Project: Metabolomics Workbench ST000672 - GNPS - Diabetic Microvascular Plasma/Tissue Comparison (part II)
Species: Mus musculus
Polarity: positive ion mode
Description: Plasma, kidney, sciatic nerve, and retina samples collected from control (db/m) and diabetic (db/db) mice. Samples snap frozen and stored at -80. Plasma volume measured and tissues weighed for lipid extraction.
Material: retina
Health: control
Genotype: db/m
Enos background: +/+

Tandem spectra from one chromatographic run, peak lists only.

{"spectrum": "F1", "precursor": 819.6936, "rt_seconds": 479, "peakList": [[184.0728,13],[386.2784,1],[429.2415,3],[634.5789,2],[636.6284,3],[678.5587,1],[760.5867,2],[760.6168,6],[761.5842,23],[819.6882,100]]}

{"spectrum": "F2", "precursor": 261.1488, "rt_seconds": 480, "peakList": [[98.9770,100],[99.9790,20],[140.0027,29],[158.9940,23],[159.0274,19],[159.0391,35],[159.9962,19],[160.0337,38],[201.0685,21],[201.0916,13]]}

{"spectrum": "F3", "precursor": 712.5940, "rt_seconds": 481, "peakList": [[311.2365,10],[367.3202,100],[385.2709,13],[439.3399,20],[453.3689,9],[565.5012,5],[597.4920,6],[667.5251,15],[677.5516,35],[695.5667,33]]}

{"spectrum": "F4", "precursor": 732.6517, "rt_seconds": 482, "peakList": [[88.0774,3],[88.1132,67],[184.0727,57],[185.0754,2],[313.2706,3],[341.3053,3],[420.3214,3],[591.5691,13],[730.2175,2],[732.6434,100]]}

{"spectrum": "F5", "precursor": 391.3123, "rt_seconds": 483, "peakList": [[57.0724,2],[71.0874,3],[149.0236,100],[167.0339,12],[279.1587,7]]}

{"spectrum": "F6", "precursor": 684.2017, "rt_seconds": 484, "peakList": [[207.0335,2],[221.0836,4],[266.9971,2],[281.0523,3],[341.0195,20],[355.0713,10],[400.9820,2],[429.0891,29],[475.0064,2],[684.2015,100]]}

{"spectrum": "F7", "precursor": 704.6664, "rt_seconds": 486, "peakList": [[59.0633,13],[184.0698,2],[262.2511,1],[313.2745,4],[392.2899,2],[563.5361,1],[628.6100,2],[646.6140,1],[702.4455,1],[704.6644,100]]}

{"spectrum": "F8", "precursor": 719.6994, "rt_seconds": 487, "peakList": [[184.0743,16],[262.2520,22],[280.2605,7],[584.5767,13],[602.5878,100],[604.5393,12],[620.5980,42],[628.6041,6],[646.6218,4],[719.6940,36]]}

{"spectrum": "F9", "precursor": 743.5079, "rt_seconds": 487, "peakList": [[343.1931,83],[352.3607,35],[399.2153,19],[422.2698,29],[602.5128,23],[628.5108,23],[628.5229,28],[628.5435,100],[683.4828,55],[726.5224,59]]}

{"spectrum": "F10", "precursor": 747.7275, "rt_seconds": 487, "peakList": [[102.1281,7],[184.0727,69],[185.0750,10],[606.5549,100],[629.6066,17],[630.6055,34],[630.6382,10],[647.6214,8],[648.6169,21],[747.7177,30]]}

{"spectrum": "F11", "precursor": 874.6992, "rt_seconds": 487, "peakList": [[184.0729,10],[689.6406,42],[816.6439,100]]}

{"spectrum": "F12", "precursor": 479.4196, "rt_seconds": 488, "peakList": [[88.1129,100],[89.1160,23],[413.2666,2]]}

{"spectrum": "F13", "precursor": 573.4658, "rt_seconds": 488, "peakList": [[59.0628,28],[123.1169,4],[500.4436,37],[573.4633,100]]}

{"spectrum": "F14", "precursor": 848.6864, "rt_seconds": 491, "peakList": [[184.0728,13],[761.5763,4],[789.6161,2],[790.6277,100]]}

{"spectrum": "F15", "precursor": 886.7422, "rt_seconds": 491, "peakList": [[59.0643,5],[184.0772,4],[648.6224,4],[767.5048,3],[788.6262,4],[810.7131,3],[826.5626,5],[827.5374,12],[850.6596,9],[886.7418,100]]}

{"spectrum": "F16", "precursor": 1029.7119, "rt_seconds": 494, "peakList": [[184.0719,5],[857.6396,10],[981.6310,10],[1018.7235,100],[1019.7336,4],[1029.7150,22]]}

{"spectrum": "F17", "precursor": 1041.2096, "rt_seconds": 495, "peakList": [[835.6622,6],[857.6426,100],[858.6396,44],[981.6347,79],[982.6334,50],[1041.2087,21]]}

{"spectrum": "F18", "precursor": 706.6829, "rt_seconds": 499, "peakList": [[59.0635,10],[184.0736,16],[377.2515,1],[565.5453,2],[565.5704,1],[612.6136,1],[629.5463,2],[630.6155,3],[704.3095,1],[706.6791,100]]}

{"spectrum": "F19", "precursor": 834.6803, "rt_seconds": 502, "peakList": [[184.0733,32],[693.6222,1],[831.9523,2],[834.6709,100]]}

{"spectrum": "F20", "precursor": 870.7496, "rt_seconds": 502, "peakList": [[184.0752,3],[632.6307,4],[685.6149,2],[753.5323,1],[785.5834,7],[794.6872,10],[810.5933,2],[812.6075,8],[812.6987,2],[870.7447,100]]}

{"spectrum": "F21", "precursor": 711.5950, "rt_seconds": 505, "peakList": [[88.1132,100],[89.1180,19],[253.2656,5],[604.6005,11],[605.6044,11],[606.6068,30],[623.5835,5],[624.6175,7],[645.5449,11],[693.5469,6]]}

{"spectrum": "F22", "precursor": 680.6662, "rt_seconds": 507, "peakList": [[59.0636,12],[264.2686,1],[381.2990,1],[495.2634,5],[551.3292,5],[604.6019,5],[607.3904,9],[622.6230,1],[663.4501,27],[680.6652,100]]}

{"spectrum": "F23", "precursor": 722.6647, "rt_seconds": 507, "peakList": [[100.1126,19],[264.2682,21],[265.2716,17],[581.5215,11],[604.6024,16],[605.6057,100],[622.6155,12],[623.5969,18],[623.6229,21],[722.6651,74]]}

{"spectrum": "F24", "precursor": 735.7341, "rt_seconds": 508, "peakList": [[88.1129,30],[184.0733,67],[185.0760,11],[264.2677,4],[594.5839,2],[630.6183,21],[648.6290,10],[735.7312,100]]}

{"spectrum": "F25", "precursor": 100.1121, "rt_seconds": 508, "peakList": [[53.0443,4],[55.0572,95],[58.0331,2],[58.0690,6],[83.0877,67],[100.1143,100]]}

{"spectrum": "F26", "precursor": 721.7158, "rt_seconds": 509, "peakList": [[59.0618,24],[184.0723,32],[185.0750,20],[264.2696,23],[580.5352,98],[604.6075,100],[606.5510,74],[622.6149,36],[661.5214,30],[721.7170,58]]}

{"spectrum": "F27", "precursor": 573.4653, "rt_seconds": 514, "peakList": [[59.0637,26],[367.1953,9],[368.2032,5],[500.4452,10],[536.3737,4],[543.3480,6],[543.8474,4],[556.4262,6],[571.6342,5],[573.4633,100]]}

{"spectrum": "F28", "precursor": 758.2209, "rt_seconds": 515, "peakList": [[147.0659,2],[184.0735,3],[221.0855,3],[281.0508,16],[341.0178,7],[355.0684,5],[415.0369,5],[429.0875,8],[503.1074,11],[758.2205,100]]}

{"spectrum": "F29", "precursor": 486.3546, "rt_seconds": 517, "peakList": [[59.0652,4],[88.1134,28],[271.1400,2],[399.2498,1],[418.3136,3],[427.3176,4],[456.3328,1],[469.3175,8],[469.4171,7],[486.3502,100]]}

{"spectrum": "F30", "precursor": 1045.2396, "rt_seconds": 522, "peakList": [[184.0732,19],[859.6707,9],[860.6608,9],[985.6610,10],[1009.6539,10],[1020.7449,100],[1021.7403,64],[1042.7234,97],[1043.7280,79],[1045.2325,76]]}

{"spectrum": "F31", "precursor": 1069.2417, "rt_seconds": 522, "peakList": [[863.6904,6],[885.6723,100],[886.6699,37],[1009.6653,88],[1010.6650,46],[1069.2380,40]]}

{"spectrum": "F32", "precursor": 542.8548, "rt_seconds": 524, "peakList": [[231.0612,3],[367.1920,100],[535.3807,33],[542.8558,46]]}

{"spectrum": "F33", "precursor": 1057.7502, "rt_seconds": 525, "peakList": [[184.0728,5],[885.6686,7],[1009.6692,10],[1046.7549,100],[1047.7502,4],[1057.7418,28]]}

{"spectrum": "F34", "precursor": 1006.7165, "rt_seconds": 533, "peakList": [[184.0734,2],[865.7067,55],[947.7177,3],[947.7583,2],[948.7325,37],[1006.7256,100]]}

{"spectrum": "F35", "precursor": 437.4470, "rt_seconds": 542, "peakList": [[88.1140,100],[149.0224,25],[150.0253,21],[256.9682,13],[350.3408,27],[368.1991,13],[377.2384,15],[391.2809,14],[392.2850,51],[437.4428,83]]}

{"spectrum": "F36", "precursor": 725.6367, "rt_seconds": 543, "peakList": [[59.0629,13],[335.1247,6],[361.2760,2],[362.2755,3],[413.2667,1],[542.4882,4],[627.5276,3],[666.4859,8],[723.3010,2],[725.6375,100]]}

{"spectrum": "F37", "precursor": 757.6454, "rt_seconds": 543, "peakList": [[59.0620,6],[100.1120,10],[146.9812,5],[184.0729,5],[552.5041,13],[573.4797,3],[574.4850,27],[697.4764,4],[698.4797,52],[757.6412,100]]}

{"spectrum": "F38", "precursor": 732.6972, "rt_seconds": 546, "peakList": [[88.1134,15],[184.0728,56],[185.0768,3],[547.3315,3],[715.5956,3],[732.6987,100]]}

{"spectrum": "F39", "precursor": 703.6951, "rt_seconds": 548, "peakList": [[59.0637,1],[184.0734,21],[340.2880,1],[390.2777,1],[605.5613,1],[640.6289,1],[685.5645,1],[703.6968,100]]}

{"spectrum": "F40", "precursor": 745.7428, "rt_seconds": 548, "peakList": [[88.0731,2],[88.1129,39],[184.0713,13],[185.0763,2],[367.1953,1],[575.4999,3],[597.4836,2],[604.5397,4],[630.5445,4],[745.7432,100]]}

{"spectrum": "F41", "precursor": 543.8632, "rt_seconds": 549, "peakList": [[367.1930,100],[368.2018,3],[369.2067,3],[535.3896,2],[537.3962,29],[543.8615,47]]}

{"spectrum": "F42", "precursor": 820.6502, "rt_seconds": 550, "peakList": [[184.0718,15],[429.2392,6],[467.3617,5],[551.5049,3],[635.5910,3],[743.6299,3],[760.5870,7],[761.5964,5],[762.5969,100],[785.6558,4]]}

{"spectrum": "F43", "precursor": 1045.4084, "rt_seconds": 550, "peakList": [[184.0734,16],[861.6736,19],[862.6591,27],[862.6928,32],[986.6687,100],[1018.7168,18],[1019.7142,21],[1020.7283,42],[1040.6866,44],[1041.7350,23]]}

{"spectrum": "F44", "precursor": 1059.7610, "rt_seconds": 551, "peakList": [[184.0719,6],[887.6814,7],[972.7357,14],[1001.7630,3],[1011.6758,9],[1047.7716,4],[1048.7664,100],[1049.7744,14],[1050.7859,6],[1059.7734,11]]}

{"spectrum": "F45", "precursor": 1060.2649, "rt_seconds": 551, "peakList": [[184.0733,7],[887.6760,10],[888.6782,8],[1011.6791,8],[1012.6860,7],[1013.6668,3],[1048.7664,100],[1049.7715,79],[1050.7697,4],[1060.2593,33]]}

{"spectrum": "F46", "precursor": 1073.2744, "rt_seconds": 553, "peakList": [[414.2673,23],[681.6230,26],[888.6816,22],[889.6920,100],[1013.6864,98],[1048.7675,33],[1049.7720,25],[1070.7528,30],[1071.7573,38],[1073.2616,38]]}

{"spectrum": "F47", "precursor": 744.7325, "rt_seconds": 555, "peakList": [[88.1131,39],[184.0730,86],[354.4087,16],[601.5075,6],[603.5366,32],[629.5451,35],[640.6235,9],[709.5129,8],[727.5182,9],[744.7251,100]]}

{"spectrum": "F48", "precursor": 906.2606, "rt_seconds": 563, "peakList": [[184.0720,2],[221.0851,3],[266.9960,1],[281.0498,4],[341.0182,5],[355.0703,10],[415.0251,1],[429.0880,16],[721.5101,1],[906.2582,100]]}

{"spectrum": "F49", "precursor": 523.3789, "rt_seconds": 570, "peakList": [[88.1167,5],[132.1389,66],[133.1393,13],[197.0808,30],[313.2912,7],[385.2938,6],[413.2681,4],[463.1687,4],[491.3479,15],[523.3766,100]]}

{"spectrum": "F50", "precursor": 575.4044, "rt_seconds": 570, "peakList": [[59.0617,21],[197.0812,74],[295.1864,23],[297.2487,23],[368.1785,19],[478.4439,15],[488.3459,15],[502.4652,43],[545.3632,100],[551.3287,32]]}

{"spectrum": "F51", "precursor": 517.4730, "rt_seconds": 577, "peakList": [[123.1168,5],[323.2247,1],[331.2168,2],[434.2546,2],[444.3896,2],[457.2821,3],[472.3375,2],[480.9226,3],[515.8253,2],[517.4728,100]]}

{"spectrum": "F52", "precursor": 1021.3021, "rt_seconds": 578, "peakList": [[59.0630,4],[184.0733,6],[974.7529,1],[1018.5238,1],[1021.2999,100]]}

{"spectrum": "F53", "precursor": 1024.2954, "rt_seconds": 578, "peakList": [[59.0632,3],[184.0734,6],[840.6531,1],[840.6867,2],[840.7151,1],[964.5490,1],[964.6937,3],[998.7609,1],[1021.0249,1],[1024.3008,100]]}

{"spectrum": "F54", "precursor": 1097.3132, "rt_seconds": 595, "peakList": [[59.0617,2],[913.6932,2],[913.7219,1],[998.7587,1],[1037.6549,1],[1037.6993,2],[1038.6965,1],[1097.3198,100]]}

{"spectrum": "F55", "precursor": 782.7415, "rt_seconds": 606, "peakList": [[184.0726,12],[495.4361,17],[509.4550,100],[523.4706,91],[537.4862,87],[551.5024,17],[565.5109,6],[577.5181,5],[599.4988,13],[723.4910,20]]}

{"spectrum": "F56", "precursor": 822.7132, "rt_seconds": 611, "peakList": [[477.4352,25],[522.4549,9],[523.4696,41],[548.4833,9],[549.4828,100],[550.4868,27],[551.4986,79],[563.4984,9],[577.5158,43],[735.5721,45]]}

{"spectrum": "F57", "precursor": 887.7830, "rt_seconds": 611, "peakList": [[59.0627,4],[581.8292,5],[582.8361,11],[583.8440,2],[601.5208,2],[613.8859,2],[614.8907,5],[615.8988,2],[786.5943,1],[887.7737,100]]}

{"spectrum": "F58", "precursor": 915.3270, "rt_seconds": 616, "peakList": [[609.8622,4],[610.8699,32],[611.8776,33],[612.8839,21],[613.8903,8],[614.8953,2],[901.7369,1],[915.3298,100]]}

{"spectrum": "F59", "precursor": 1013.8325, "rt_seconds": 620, "peakList": [[855.7373,3],[879.7391,3],[928.7421,29],[931.7500,6],[936.6821,3],[953.7300,7],[955.7394,4],[955.7676,6],[955.7963,3],[1013.8216,100]]}

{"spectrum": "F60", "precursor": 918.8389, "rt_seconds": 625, "peakList": [[612.8829,13],[613.8882,100],[614.8943,21]]}
